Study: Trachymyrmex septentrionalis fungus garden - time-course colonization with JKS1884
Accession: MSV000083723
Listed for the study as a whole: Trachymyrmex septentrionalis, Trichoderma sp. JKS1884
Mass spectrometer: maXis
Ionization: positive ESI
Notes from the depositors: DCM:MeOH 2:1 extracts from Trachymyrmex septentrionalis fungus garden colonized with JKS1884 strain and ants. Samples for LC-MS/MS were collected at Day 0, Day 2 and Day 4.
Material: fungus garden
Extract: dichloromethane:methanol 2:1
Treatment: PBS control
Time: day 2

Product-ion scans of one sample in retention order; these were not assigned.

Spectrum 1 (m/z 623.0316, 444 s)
287.9484 5
289.9437 6
291.9384 4
331.9532 11
333.9497 4
351.9593 8
352.9453 4
353.9544 6
393.9699 23
395.9666 4
413.9776 14
415.9724 15
455.9858 21
457.9832 6
475.9939 22
477.9892 40
478.9884 4
540.0063 97
541.0074 11
558.0164 35
559.0206 5
623.0316 100

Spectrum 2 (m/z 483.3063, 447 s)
147.0788 3
180.1497 3
344.3210 3
355.2232 26
357.2387 73
358.1900 4
358.2359 10
396.3134 4
465.3287 17
466.3331 5
480.5594 3
481.2348 4
481.2883 6
481.3329 6
481.5555 7
483.3054 100

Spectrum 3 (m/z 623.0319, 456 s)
269.9366 4
287.9466 4
289.9417 6
290.9273 5
291.9378 5
331.9544 13
349.9642 4
351.9593 10
353.9520 6
393.9699 23
395.9655 4
413.9771 14
415.9724 14
455.9854 19
457.9839 6
475.9928 24
477.9887 40
478.9893 6
540.0060 100
541.0106 11
558.0167 33
623.0327 89

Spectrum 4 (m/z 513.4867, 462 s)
95.0907 18
107.0875 7
109.0657 6
109.1034 7
111.0427 7
141.1592 7
195.2099 9
204.1086 7
221.1071 6
235.1308 6
256.2598 23
257.2467 100
258.2445 9
259.0868 7
259.2458 7
275.2610 21
282.3249 6
283.2587 29
311.2912 7
328.3129 8
376.1456 6
511.3682 7

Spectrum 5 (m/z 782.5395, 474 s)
184.0741 100
185.0434 15
201.0363 59
202.0441 9
203.0524 33
221.0768 7
312.1196 13
313.1255 21
320.2575 36
330.1468 7
390.2951 30
404.3124 19
405.3155 10
420.3094 6
554.3305 15
555.3308 9
582.3611 16
583.3649 10
612.3698 10
613.3779 7
764.5272 9
782.5428 47

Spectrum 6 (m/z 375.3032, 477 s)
157.1009 27
193.1008 10
195.1170 34
196.1228 11
197.1321 12
207.1178 14
208.1252 22
209.1323 49
210.1369 11
211.1488 24
221.1332 11
222.1391 14
223.1475 40
224.1510 9
234.1395 22
235.1470 61
236.1527 19
249.1630 89
250.1710 93
251.1776 50
263.1788 9
375.3022 100

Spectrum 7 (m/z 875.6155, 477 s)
324.1709 5
325.2107 4
375.3049 3
376.3073 4
449.3007 100
450.3051 33
451.3168 4
467.3124 10
468.3162 4

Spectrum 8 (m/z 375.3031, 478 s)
157.1028 42
169.1049 11
193.1010 14
195.1173 37
197.1365 10
207.1172 16
208.1238 26
209.1335 57
210.1391 15
211.1502 22
221.1322 23
222.1391 16
223.1467 42
224.1553 12
234.1401 25
235.1473 71
236.1538 18
249.1623 100
250.1718 82
251.1773 55
252.1812 19
375.3010 68

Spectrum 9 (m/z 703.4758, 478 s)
184.0740 31
195.0992 31
211.0567 32
223.1297 53
247.1300 83
267.1225 33
303.1530 59
317.2088 30
335.2201 60
351.1756 71
375.1722 48
391.2421 65
445.2541 36
463.2644 71
486.2948 47
503.2976 76
527.2946 100
528.3059 36
597.3750 70
615.3849 97
616.3981 43
703.4696 30

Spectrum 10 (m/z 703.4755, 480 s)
198.0488 23
211.0605 34
223.1306 28
267.1167 30
295.1499 29
303.1573 24
311.1469 23
335.2154 57
351.1751 59
375.1792 27
391.2443 46
433.2525 25
445.2700 29
463.2706 70
486.2962 33
502.3581 28
503.3004 44
527.2941 66
528.2977 25
597.3743 54
615.3911 100
616.3893 36

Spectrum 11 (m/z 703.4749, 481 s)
184.0721 23
207.0987 38
211.0571 39
263.1289 24
311.1470 20
333.1688 16
335.1386 16
335.1818 16
335.2173 25
351.1803 26
391.2111 15
391.2420 19
445.2524 17
446.2600 28
463.2664 70
487.2649 100
488.2674 17
527.3059 17
575.3522 36
597.3749 21
615.3902 52
616.3924 31

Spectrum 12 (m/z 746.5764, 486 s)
95.0911 9
135.1157 14
155.0104 7
184.0746 100
185.0768 9
205.1969 9
259.2435 12
272.2539 18
276.2673 15
277.2551 10
294.2764 20
317.2110 7
319.2193 8
320.2558 7
341.3030 7
531.4965 10
548.5040 7
566.5107 11
603.5296 16
605.5475 40
606.5526 29
607.5402 8

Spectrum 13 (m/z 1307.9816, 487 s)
451.3171 100
452.3204 30
453.3238 5
469.3276 23
470.3322 7
879.6496 7
880.6526 4

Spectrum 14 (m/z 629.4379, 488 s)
207.0975 20
237.1100 13
247.1288 13
261.1461 15
291.1908 14
317.2088 100
318.2108 24
333.2018 86
334.2113 17
335.2157 17
389.2323 16
445.2901 17
500.3426 16
501.3240 29
502.3232 18
541.3517 88
542.3495 23
543.3595 13
611.4231 31
612.4272 13
627.4265 22
629.4407 24

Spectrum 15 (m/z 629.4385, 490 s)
137.1363 4
153.0922 4
195.1060 4
207.0979 12
225.0498 4
263.1261 4
277.2125 5
299.0657 6
317.2071 22
318.2101 6
333.2069 5
335.2174 4
355.0687 7
500.3535 3
501.3153 100
502.3197 26
505.3365 7
505.3616 6
541.3469 5
542.3536 5
611.4438 4
629.4368 9

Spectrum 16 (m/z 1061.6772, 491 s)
333.2036 26
405.2159 34
517.2534 18
587.3495 21
603.3468 22
644.3762 19
716.4281 17
729.4492 20
733.4516 31
737.4652 17
739.4724 21
741.4562 22
753.4641 20
755.4615 27
813.4962 26
843.5563 26
867.5650 19
901.5601 28
973.5928 65
974.6091 26
975.6005 18
1061.6792 100

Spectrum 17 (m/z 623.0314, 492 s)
125.9946 4
289.9426 8
290.9276 5
329.9576 4
331.9538 13
333.9498 5
351.9605 8
353.9539 4
393.9677 24
395.9655 5
413.9744 15
415.9714 15
455.9886 18
457.9821 7
475.9936 24
477.9889 43
478.9838 5
540.0057 100
541.0074 14
558.0157 36
559.0197 5
623.0327 91

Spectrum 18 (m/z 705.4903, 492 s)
138.0319 26
139.0369 38
184.0734 40
198.0479 21
211.0595 84
223.1322 59
267.1184 44
295.1524 48
311.1480 24
321.1681 26
335.2196 26
351.1802 64
362.1709 29
445.2590 29
446.2646 28
463.2666 67
475.2660 22
487.2650 28
575.3541 26
599.3889 29
617.4030 100
618.4053 42

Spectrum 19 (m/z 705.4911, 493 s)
207.0990 21
211.0580 34
223.1317 17
263.1250 17
311.1443 16
335.1456 14
335.2184 19
351.1779 13
391.2429 15
445.2555 21
446.2639 16
463.2660 100
464.2704 23
475.2677 14
487.2668 93
488.2703 26
557.3453 24
575.3564 42
576.3569 15
577.3686 15
617.4023 54
618.4026 20

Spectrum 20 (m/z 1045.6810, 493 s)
333.1967 14
335.2166 23
503.2543 13
571.3611 21
589.5488 24
603.3411 16
615.3497 16
629.3644 12
671.3964 12
701.4557 22
725.4620 17
737.4562 14
757.4504 17
813.4735 13
867.5661 14
883.5713 14
885.5657 23
957.5980 45
958.5922 25
959.5999 16
1043.6698 15
1045.6804 100

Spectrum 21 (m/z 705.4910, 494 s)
184.0741 41
207.0976 32
211.0561 21
263.1250 25
322.1333 25
335.1444 29
335.2201 21
349.1583 15
423.2335 49
435.2343 28
445.2527 15
446.2625 17
463.2634 80
464.2684 23
487.2656 100
557.3436 31
559.3670 17
575.3549 72
576.3585 17
577.3654 37
617.4056 27
618.4042 15

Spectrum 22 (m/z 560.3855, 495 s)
291.0795 11
347.1398 44
348.1453 7
403.2011 100
404.2026 20
459.2656 41
460.2688 12
515.3294 21
516.3314 10

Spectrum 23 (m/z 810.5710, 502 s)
184.0738 12
185.0436 18
201.0383 100
202.0449 21
203.0523 57
295.1175 13
312.1182 27
313.1257 31
330.1486 12
348.2843 41
349.2924 10
418.3271 39
419.3285 11
432.3436 30
433.3504 11
448.3392 11
582.3571 20
610.3967 20
611.4026 16
640.3998 31
792.5629 16
810.5717 86

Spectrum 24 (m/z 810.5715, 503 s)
184.0726 14
185.0423 28
201.0385 95
202.0449 29
203.0514 83
295.1110 13
312.1193 36
313.1257 32
330.1498 22
348.2858 57
418.3318 67
419.3308 17
432.3440 33
582.3630 32
583.3610 13
610.3940 22
611.4062 33
640.3977 31
641.4008 17
792.5586 20
793.5618 14
810.5728 100

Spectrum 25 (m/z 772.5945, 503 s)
184.0736 100
185.0763 4
245.2247 4
247.2441 3
257.2258 6
274.2516 9
275.2372 8
276.2393 4
292.2613 14
300.2888 13
301.2897 3
574.5171 6
592.5344 3

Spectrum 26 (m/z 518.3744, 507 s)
249.0670 8
305.1299 36
306.1332 6
361.1913 100
362.1940 24
417.2567 34
418.2567 7
473.3157 8

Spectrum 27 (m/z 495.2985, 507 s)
149.0729 2
154.1302 3
155.1504 2
163.0725 2
193.1223 2
203.1474 2
207.1040 2
249.2193 2
268.2939 3
282.2798 2
284.3261 2
295.3018 2
300.3224 3
363.1696 3
363.1998 3
424.4392 2
427.7967 2
493.5454 3
495.2972 100

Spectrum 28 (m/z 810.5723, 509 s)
146.9838 8
151.1153 4
163.1127 4
184.0723 16
185.0456 4
207.9987 6
277.2133 4
349.2929 5
384.1580 7
622.3853 3
626.3980 5
640.4193 6
666.4191 100
667.4213 34
668.4201 6
778.5526 6
779.5515 3
792.5723 5
793.5540 4
810.5708 22

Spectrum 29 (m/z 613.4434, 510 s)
109.1035 2
135.0786 2
175.1078 2
189.1078 2
195.0995 11
206.1286 5
207.0988 14
208.1059 2
219.1336 2
235.1316 3
247.1293 18
295.2234 2
301.2146 5
302.2116 2
317.2064 22
318.2130 10
319.2258 7
320.2287 3
335.2189 21
336.2155 4
610.6770 4
613.4421 100

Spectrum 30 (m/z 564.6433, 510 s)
109.0925 1
131.0875 1
145.1012 1
149.1379 1
189.1633 1
197.0645 1
223.0944 1
245.2190 1
260.2385 1
281.3049 1
282.2787 3
283.2828 1
284.2939 1
284.3275 1
293.2042 1
310.3018 2
312.3611 2
313.3645 1
548.5631 1
550.5961 1
562.6380 3
564.6416 100

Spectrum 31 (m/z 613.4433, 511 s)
109.1020 6
173.1176 11
174.1211 6
195.0997 46
206.1203 5
207.0999 85
207.1322 5
208.0998 12
247.1369 9
277.2160 6
279.2361 5
301.2099 11
303.2299 4
317.2067 30
318.2165 6
319.2234 15
331.1897 11
332.1877 7
335.2173 69
336.2229 10
611.4243 32
613.4396 100

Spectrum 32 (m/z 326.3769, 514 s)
95.0835 4
99.0486 4
102.0941 4
111.0861 8
112.1069 4
144.1488 4
150.0937 4
211.0999 3
219.0520 4
237.1141 4
237.1622 4
245.1550 4
255.1167 3
280.0981 4
280.2602 4
281.2624 5
283.3253 4
284.3031 11
324.3200 12
326.3741 100

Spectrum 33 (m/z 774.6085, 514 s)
105.0714 3
133.1026 3
184.0742 100
185.0764 7
205.1954 5
223.2045 5
259.2411 10
260.2451 5
276.2693 29
277.2539 12
282.2791 14
294.2798 28
295.2809 7
300.2867 11
301.2908 5
558.5313 5
559.5257 3
576.5380 9
577.5441 5
594.5471 11
595.5497 5

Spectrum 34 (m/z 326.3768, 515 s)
95.0896 33
98.0640 37
139.9899 29
182.1566 27
265.2661 24
267.0871 24
267.1198 23
280.2645 25
284.2927 30
296.3274 26
324.3250 100
324.3564 36

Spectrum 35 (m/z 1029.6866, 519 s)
333.1764 19
335.2148 33
615.3465 22
627.3932 21
629.3602 34
631.3754 20
669.4048 31
683.4397 20
685.4648 24
699.4408 42
701.4473 19
717.4619 19
740.4772 23
755.4847 28
757.4975 23
781.4875 28
795.4996 22
811.5592 22
941.5896 88
942.6017 59
943.5966 20
1029.6946 100

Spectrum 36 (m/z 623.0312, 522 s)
287.9468 5
289.9409 8
329.9585 4
331.9521 12
333.9493 4
351.9592 10
353.9555 6
373.9622 4
393.9701 25
395.9653 5
413.9779 15
415.9717 16
455.9883 19
457.9842 6
475.9926 22
477.9885 43
478.9866 5
540.0055 100
541.0086 13
558.0164 37
559.0173 4
623.0320 98

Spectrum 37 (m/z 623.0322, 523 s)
269.9355 5
289.9428 6
291.9370 5
331.9519 11
349.9657 4
351.9606 7
353.9563 5
373.9656 5
393.9695 21
395.9667 5
413.9764 13
415.9721 14
455.9864 18
457.9832 6
475.9926 23
477.9885 34
478.9858 5
540.0057 100
541.0104 11
558.0162 30
559.0203 4
623.0313 93

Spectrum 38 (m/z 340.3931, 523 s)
105.0707 2
111.0827 3
114.9645 2
125.0939 2
135.1051 1
137.1308 1
149.1306 3
153.0922 2
165.0148 2
181.1678 2
184.1683 1
191.1732 2
251.2344 2
265.2457 2
296.3265 1
322.3123 2
338.3415 13
338.3796 6
340.3916 100

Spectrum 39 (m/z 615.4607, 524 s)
122.1070 3
166.0856 3
175.1456 2
195.1011 15
207.0635 3
207.0968 38
208.1089 3
243.2096 4
261.1420 3
278.2219 3
317.2070 21
318.1957 3
318.2212 3
319.2202 5
321.2377 6
333.2433 4
335.2180 14
336.2214 8
337.2337 7
338.1832 2
613.4541 6
615.4604 100

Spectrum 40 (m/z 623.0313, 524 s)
269.9388 4
287.9459 5
289.9426 7
290.9279 4
291.9382 6
331.9538 11
351.9594 9
353.9547 5
373.9640 5
393.9688 22
395.9660 4
413.9750 15
415.9723 17
455.9894 19
457.9812 7
475.9941 24
477.9886 38
478.9893 5
540.0060 100
541.0087 14
558.0167 36
623.0330 95

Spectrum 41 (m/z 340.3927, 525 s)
95.0938 1
97.1044 1
100.0735 1
100.1167 2
107.0841 1
110.0960 1
110.1131 1
112.0821 1
113.0566 1
137.1418 1
193.0903 1
236.2318 1
338.3383 10
340.3927 100

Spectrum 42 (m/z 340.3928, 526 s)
107.0894 1
111.0802 1
116.1090 1
135.1142 1
147.1054 1
152.1436 1
168.1222 1
171.1397 1
181.1241 1
227.0833 1
256.2568 1
278.2878 1
296.3133 1
322.3476 1
338.3427 13
340.3922 100

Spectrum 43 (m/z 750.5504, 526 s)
137.0968 1
184.0714 1
320.2544 1
496.3214 1
588.4960 1
750.5481 100

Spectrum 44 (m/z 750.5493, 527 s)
164.0144 1
184.0746 2
185.0421 1
293.2084 1
320.2518 1
496.3250 2
497.3256 1
570.4983 1
605.5654 1
606.5540 1
750.5495 100

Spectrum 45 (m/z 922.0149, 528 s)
99.0836 1
175.1093 2
243.9452 1
253.0718 2
277.1054 1
279.1118 1
345.1480 1
375.1749 1
472.9315 1
517.5045 1
551.5014 1
597.4418 2
627.4757 1
697.4424 2
748.5297 1
750.5496 12
751.4210 2
751.5477 8
752.5608 4
789.9802 2
803.5268 1
922.0128 100

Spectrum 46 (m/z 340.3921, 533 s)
102.0944 6
116.1102 3
128.1095 1
130.1262 1
158.1535 1
172.1712 1
186.1864 2
200.2003 1
214.2162 1
228.2341 2
242.2459 1
338.3423 4
340.3917 100

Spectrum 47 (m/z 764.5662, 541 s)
120.9659 2
123.0477 1
125.0097 1
179.0766 2
184.0736 15
185.0751 3
189.1141 2
211.2449 2
217.1692 2
239.2393 3
246.0926 2
247.2018 1
251.2452 1
277.1892 2
291.0936 1
317.2091 2
319.2217 2
356.2643 2
464.2691 2
496.3277 3
534.4021 1
764.5618 100

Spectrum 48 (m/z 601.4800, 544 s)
105.0710 3
107.0906 4
139.0812 3
150.0975 3
161.1427 4
306.2731 5
308.2969 7
317.2080 14
318.2130 25
319.2201 8
320.2593 8
321.1971 6
321.2390 24
322.2406 7
391.1958 5
447.2640 5
503.3227 6
558.0319 3
598.4491 46
599.3994 4
599.4636 25
601.4811 100

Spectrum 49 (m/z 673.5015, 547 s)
198.0499 24
211.0560 63
223.1291 64
295.1491 21
307.1505 57
308.1622 26
319.2241 21
321.1671 49
347.1810 25
361.1942 35
418.2660 88
419.2805 23
431.2781 100
432.2758 27
445.2953 21
502.3613 41
519.3707 22
531.3602 32
543.3622 49
544.3646 20
655.4885 50
673.5079 71

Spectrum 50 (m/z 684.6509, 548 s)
252.2676 12
264.2681 42
265.2589 15
266.2531 5
270.2780 5
282.2792 100
283.2804 13
284.2841 4
300.2887 40
301.2938 7
318.2965 7
384.3868 7
630.6216 4
648.6320 11
649.6282 7
666.6417 24
667.6423 13
668.6366 4

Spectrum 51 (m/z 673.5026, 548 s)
207.0990 11
211.0564 4
263.1230 6
335.1458 5
337.2727 4
543.3640 100
544.3693 32
545.3689 7
585.4116 13
586.4192 5
655.4885 5
673.5065 9

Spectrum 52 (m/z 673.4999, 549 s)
95.0896 6
207.0987 12
211.0577 10
247.1327 7
263.1239 10
335.1453 7
335.2195 9
339.2867 9
420.2793 10
431.2366 6
433.2909 17
489.3551 6
533.3762 6
543.3660 100
544.3676 28
544.4065 17
545.4086 7
585.4128 65
586.4171 31
655.4922 17
656.4951 7
673.5063 20

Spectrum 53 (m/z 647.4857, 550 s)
177.1279 12
198.0497 13
209.1152 54
211.0608 20
263.1651 17
264.1622 16
277.2188 24
303.1625 14
351.2471 15
391.2400 15
407.2750 74
450.3259 16
463.3372 26
477.3560 17
507.3542 14
518.3953 32
519.3569 45
520.3661 32
559.3993 100
560.4053 62
561.3946 14
629.4630 16

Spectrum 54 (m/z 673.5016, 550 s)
209.1145 11
211.0577 24
247.1317 13
267.1215 17
322.1759 13
335.1835 19
335.2186 13
339.2885 17
361.2657 12
391.2422 16
420.2823 20
433.2908 62
434.2968 17
447.3078 13
489.3522 21
543.3708 33
544.4078 37
545.4172 14
585.4117 100
586.4148 44
655.4922 19
673.5021 35

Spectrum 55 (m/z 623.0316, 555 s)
125.9938 4
289.9420 5
290.9263 4
291.9381 5
311.9468 4
331.9508 9
351.9597 7
353.9572 5
393.9696 16
395.9636 4
413.9759 16
415.9731 12
455.9882 16
457.9836 5
475.9920 25
477.9890 39
494.0035 4
540.0046 98
541.0106 9
558.0180 31
559.0184 5
623.0320 100

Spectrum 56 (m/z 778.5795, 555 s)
184.0756 1
223.0642 1
348.2829 1
355.0656 1
496.3270 1
706.6182 1
778.5796 100

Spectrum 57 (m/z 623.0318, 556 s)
269.9377 4
289.9433 7
290.9293 5
291.9383 5
331.9522 13
333.9482 4
351.9583 10
353.9552 5
373.9620 4
393.9677 22
413.9780 13
415.9716 15
455.9842 19
457.9855 6
475.9930 24
477.9893 38
478.9873 5
540.0051 100
541.0071 9
558.0149 32
559.0208 5
623.0320 96

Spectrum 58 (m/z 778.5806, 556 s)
123.1219 1
184.0737 1
348.2862 1
355.0651 1
496.3183 1
707.6402 1
778.5800 100

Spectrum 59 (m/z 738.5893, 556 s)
97.0341 4
111.1198 4
133.1016 10
140.1173 3
219.2101 4
259.2047 3
259.2361 9
260.2426 4
264.2634 7
276.2674 100
277.2702 26
294.2776 11
299.0651 5
300.2953 6
366.3371 3
378.3319 6
396.3448 5
540.5180 3
558.5268 9
559.5187 3
647.4240 17
648.4225 11

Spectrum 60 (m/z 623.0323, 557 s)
269.9370 4
289.9416 5
331.9539 10
351.9612 5
353.9529 4
373.9636 4
393.9708 18
395.9654 4
413.9774 12
415.9711 14
455.9855 15
457.9806 6
475.9940 19
477.9896 41
478.9833 5
540.0065 99
541.0076 10
558.0172 28
623.0317 100

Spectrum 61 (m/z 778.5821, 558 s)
135.1193 3
166.0977 2
184.0743 6
189.1699 2
201.1647 2
206.1271 2
211.1518 2
227.1327 2
235.1393 2
298.0988 2
299.0576 2
300.0631 3
316.1998 2
355.0742 4
359.0258 5
496.3259 3
524.3350 2
693.9778 3
706.6294 3
707.6351 4
708.6298 4
778.5801 100

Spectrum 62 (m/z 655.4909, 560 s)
125.1018 4
159.1196 4
192.1814 4
197.1408 3
261.2255 3
303.2101 3
317.2051 4
319.2224 43
320.2320 8
321.2211 3
323.2271 3
328.3178 4
335.2667 4
337.2741 11
338.2672 3
339.1905 4
339.2804 3
359.2581 9
368.4149 3
375.2523 11
653.3999 3
655.4904 100

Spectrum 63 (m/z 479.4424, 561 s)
109.1017 25
111.1114 29
133.1051 21
135.1139 32
147.1207 36
153.0926 22
169.0487 30
177.0932 34
198.1507 26
291.1472 30
310.3601 27
325.8114 25
328.2766 24
328.3567 53
331.2551 22
340.3949 21
356.3873 29
357.3882 25
476.5075 27
479.4376 100
